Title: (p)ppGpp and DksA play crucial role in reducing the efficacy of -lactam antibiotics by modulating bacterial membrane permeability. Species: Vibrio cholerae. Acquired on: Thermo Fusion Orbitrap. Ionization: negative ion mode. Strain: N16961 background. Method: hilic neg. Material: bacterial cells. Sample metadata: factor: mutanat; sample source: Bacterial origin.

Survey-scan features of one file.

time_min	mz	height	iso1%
18.11	115.040	4.0e4	-
18.11	117.056	1.1e4	-
18.14	140.035	5.3e3	-
18.17	129.056	4.2e4	-
18.23	74.025	1.1e4	-
18.23	85.029	5.6e3	-
18.26	127.001	3.0e4	-
18.26	291.028	1.4e4	-
18.26	88.004	8.0e3	-
18.29	129.056	3.7e4	-
18.29	134.047	3.1e4	-
18.32	157.087	3.8e4	-
18.32	111.009	5.6e3	-
18.35	115.040	3.9e4	-
18.35	83.025	3.0e4	-
18.38	116.972	5.1e4	-
18.38	72.993	1.5e4	-
18.38	624.747	4.9e3	-
18.41	103.003	6.1e3	-
18.44	378.865	4.9e3	-
18.50	290.936	4.8e3	-
18.52	134.895	2.6e4	-
18.52	135.031	5.9e3	-
18.55	127.001	3.1e4	-
18.55	117.019	1.7e4	-
18.55	142.051	8.2e3	-
18.61	134.047	3.4e4	-
18.61	113.061	5.7e3	-
18.61	272.913	5.0e3	-
18.64	176.981	5.2e3	-
18.64	120.928	4.9e3	-
18.67	143.071	3.7e4	-
18.67	158.912	1.9e4	-
18.70	180.088	6.2e3	-
18.70	622.750	5.1e3	-
18.73	129.056	4.1e4	-
18.73	241.181	6.2e3	-
18.73	378.905	5.3e3	-
18.77	670.838	5.0e3	-
18.79	121.031	1.6e4	-
18.79	157.052	1.4e4	-
18.79	141.029	1.4e4	-
18.79	134.944	1.2e4	-
18.79	138.029	8.4e3	-
18.79	157.050	7.3e3	-
18.79	141.056	7.1e3	-
18.82	127.001	3.3e4	-
18.82	158.082	6.2e3	-
18.82	173.082	5.1e3	-
18.85	172.106	6.5e3	-
18.88	75.009	4.9e4	-
18.88	115.040	4.2e4	-
18.88	143.071	3.9e4	-
18.91	116.972	4.6e4	-
18.91	134.047	3.7e4	-
18.91	124.040	1.4e4	-
18.91	199.134	1.3e4	-
18.91	99.009	9.9e3	-
18.91	103.040	8.3e3	-
18.94	174.992	3.0e4	-
18.94	130.087	2.0e4	-
18.94	223.082	7.6e3	-
18.94	145.050	6.2e3	-
18.97	87.009	2.0e4	-
19.00	127.001	3.4e4	-
19.00	408.912	1.5e4	-
19.00	460.915	9.5e3	-
19.00	127.015	8.4e3	-
19.00	330.898	5.9e3	-
19.03	231.006	4.9e3	-
19.06	121.039	6.1e3	-
19.06	306.853	5.3e3	-
19.09	143.071	3.8e4	-
19.09	130.051	7.9e3	-
19.12	115.040	4.7e4	-
19.12	278.929	2.2e4	-
19.12	102.019	1.1e4	-
19.15	129.056	4.1e4	-
19.15	171.103	4.1e4	-
19.15	105.019	3.3e4	-
19.15	254.968	1.8e4	-
19.15	240.916	9.4e3	-
19.15	534.848	7.2e3	-
19.18	185.118	1.6e4	-
19.18	352.945	9.7e3	-
19.21	98.967	5.0e4	-
19.21	132.020	5.0e3	-
19.24	134.894	2.9e4	-
19.27	115.040	4.2e4	7
19.27	436.871	7.0e3	-
19.27	295.203	5.0e3	-
19.27	140.035	4.9e3	-
19.30	157.087	3.7e4	-
19.30	143.071	3.6e4	-
19.30	98.025	3.3e4	-
19.30	84.009	1.5e4	-
19.30	99.020	5.8e3	-
19.30	270.208	5.3e3	-
19.30	123.020	5.2e3	-
19.32	178.843	1.1e4	-
19.32	360.932	6.2e3	-
19.32	215.033	6.1e3	-
19.32	157.052	5.8e3	-
19.35	265.148	4.8e4	17
19.35	75.009	4.6e4	-
19.35	83.025	3.5e4	-
19.35	136.040	8.0e3	-
19.35	144.066	6.5e3	-
19.35	129.030	5.6e3	-
19.35	155.046	5.5e3	-
19.38	309.175	1.0e4	-
19.38	113.035	9.6e3	-
19.38	353.201	7.5e3	-
19.38	421.227	5.6e3	-
19.41	158.912	3.6e4	-
19.41	160.911	3.0e4	-
19.41	167.877	2.0e4	-
19.41	180.840	9.1e3	-
19.41	385.101	8.6e3	-
19.41	395.130	7.1e3	-
19.41	184.994	5.2e3	-
19.44	293.180	3.0e4	-
19.44	297.244	1.7e4	20
19.44	409.146	1.5e4	-
19.44	137.035	1.4e4	-
19.44	95.025	1.1e4	-
19.44	168.980	1.1e4	-
19.44	323.169	7.2e3	-
19.44	123.056	6.4e3	-
19.44	242.221	6.2e3	-
19.44	295.228	5.7e3	-
19.47	267.233	1.7e4	-
19.47	423.162	1.4e4	-
19.47	271.228	1.0e4	-
19.47	229.002	9.7e3	-
19.47	156.001	8.4e3	-
19.47	337.206	8.0e3	-
19.47	338.893	7.2e3	-
19.47	119.025	6.7e3	-
19.47	270.216	5.7e3	-
19.47	324.982	5.2e3	-
19.50	269.249	4.8e4	21
19.50	224.166	2.1e4	24
19.50	125.035	1.2e4	-
19.50	97.041	1.1e4	-
19.50	86.025	9.6e3	-
19.50	299.259	9.5e3	-
19.50	136.051	8.4e3	-
19.50	121.041	6.2e3	-
19.53	83.025	4.8e4	-
19.53	134.894	4.6e4	-
19.53	220.971	3.8e4	-
19.53	352.213	2.8e4	27
19.53	176.843	1.1e4	-
19.53	148.026	8.4e3	-
19.53	82.030	6.2e3	-
19.53	295.264	5.6e3	-
19.53	152.046	5.1e3	-
19.53	309.280	5.0e3	-
19.53	115.051	4.8e3	-
19.56	234.150	3.2e4	-
19.56	172.958	3.0e4	-
19.56	328.169	2.0e4	-
19.56	107.025	1.0e4	-
19.56	337.311	1.0e4	-
19.56	212.989	9.7e3	-
19.56	151.061	9.1e3	-
19.56	134.036	8.9e3	-
19.56	221.155	7.7e3	-
19.56	235.122	7.1e3	-
19.56	202.960	6.9e3	-
19.56	108.020	6.8e3	-
19.56	138.031	5.3e3	-
19.59	167.983	1.8e4	-
19.59	311.296	1.4e4	-
19.59	171.068	9.5e3	-
19.59	110.036	8.9e3	-
19.59	120.057	7.9e3	-
19.59	148.052	7.9e3	-
19.59	362.938	7.6e3	-
19.59	178.062	6.9e3	-
19.59	194.906	6.2e3	-
19.59	239.060	5.4e3	-
19.59	167.119	4.9e3	-
19.62	109.041	3.6e4	-
19.62	106.041	3.4e4	-
19.62	91.030	2.4e4	-
19.62	467.244	1.5e4	34
19.62	264.961	1.5e4	-
19.62	222.968	1.5e4	-
19.62	118.041	1.3e4	-
19.62	92.025	1.1e4	-
19.62	157.052	1.0e4	-
19.62	172.063	1.0e4	-
19.62	122.036	9.0e3	-
19.62	130.041	7.4e3	-
19.62	148.061	7.2e3	-
19.62	524.772	6.6e3	-
19.62	139.051	6.2e3	-
19.62	114.936	5.2e3	-
